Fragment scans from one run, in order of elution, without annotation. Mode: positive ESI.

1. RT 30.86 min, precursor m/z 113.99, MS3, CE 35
95.8985 100

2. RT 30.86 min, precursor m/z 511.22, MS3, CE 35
156.0931 2; 168.0077 2; 188.2296 2; 202.0263 2; 215.1099 5; 218.8613 2; 229.1066 29; 254.0940 5; 271.1870 3; 283.1794 2
297.4647 1; 304.1511 2; 331.1562 10; 332.2107 5; 349.1796 100; 391.3577 3; 399.1421 1; 404.5630 3; 437.9877 2; 475.2984 2
483.3310 1; 493.2639 44

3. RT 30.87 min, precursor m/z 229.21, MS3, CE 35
103.6439 24; 156.0860 100; 168.1000 92; 183.1269 78; 185.1462 20

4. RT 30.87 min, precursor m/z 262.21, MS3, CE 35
86.0783 2; 107.6392 7; 135.9447 11; 148.9970 8; 150.9958 55; 163.1785 5; 173.1611 4; 174.2629 4; 175.2070 21; 175.9041 15
177.2009 13; 189.6360 27; 190.2396 100; 191.1273 28; 193.0230 6; 203.3930 5; 204.4579 3; 217.1653 86; 217.9562 5; 244.1957 26

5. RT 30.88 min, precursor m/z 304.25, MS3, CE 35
190.2195 22; 191.0510 5; 193.0417 2; 205.3043 2; 217.2472 25; 218.3533 16; 244.1212 8; 246.2173 2; 258.3600 25; 261.1853 2
271.4383 3; 276.3255 100; 277.5608 13; 290.2019 3

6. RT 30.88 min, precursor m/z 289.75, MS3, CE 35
163.8628 100

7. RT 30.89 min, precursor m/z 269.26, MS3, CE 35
131.2521 2; 149.7824 2; 166.1387 2; 189.2231 3; 212.0174 35; 213.1536 100; 214.2545 2; 252.0811 2; 253.0762 5; 254.3160 1

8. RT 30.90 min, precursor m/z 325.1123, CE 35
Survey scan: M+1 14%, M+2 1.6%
126.8951 4; 144.8908 6; 156.9776 1; 162.8058 8; 199.1428 1; 216.8719 3; 223.0964 2; 228.8911 1; 231.1615 1; 235.0431 1
241.0230 3; 243.1759 1; 247.0959 4; 253.0290 9; 259.1661 3; 268.1899 24; 269.2533 9; 271.0600 22; 288.8184 100; 307.0638 15

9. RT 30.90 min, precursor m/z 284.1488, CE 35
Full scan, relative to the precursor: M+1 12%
266.1756 100

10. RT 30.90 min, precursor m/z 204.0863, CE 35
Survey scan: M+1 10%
84.0113 2; 95.9405 14; 97.0335 1; 98.0500 1; 113.9043 65; 125.9268 25; 126.9744 3; 137.9949 24; 143.9467 9; 144.9526 4
149.9872 7; 155.9582 18; 162.0207 2; 162.8928 1; 167.9699 100; 186.0836 34

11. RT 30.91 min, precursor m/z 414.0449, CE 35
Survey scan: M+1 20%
236.1431 1; 288.2526 1; 294.0003 14; 306.0405 2; 324.0810 100; 378.0697 2; 387.1180 1; 395.3453 5; 396.0318 14

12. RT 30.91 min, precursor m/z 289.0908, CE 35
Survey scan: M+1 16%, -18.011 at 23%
126.9617 49; 139.1470 4; 144.8672 7; 150.9462 4; 162.8017 8; 169.0925 6; 199.2420 4; 207.9146 13; 211.0602 8; 216.9016 6
222.8847 13; 224.9936 4; 228.9690 11; 235.0629 8; 240.9859 13; 244.2097 6; 245.2743 11; 252.9311 54; 260.9825 6; 271.0166 100
280.0149 35; 280.7247 4

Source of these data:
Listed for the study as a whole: food metagenome, blank sample
Mass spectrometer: LTQ-FT (Thermo Fisher Scientific)
Run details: organism: food metagenome; food: Honey
Data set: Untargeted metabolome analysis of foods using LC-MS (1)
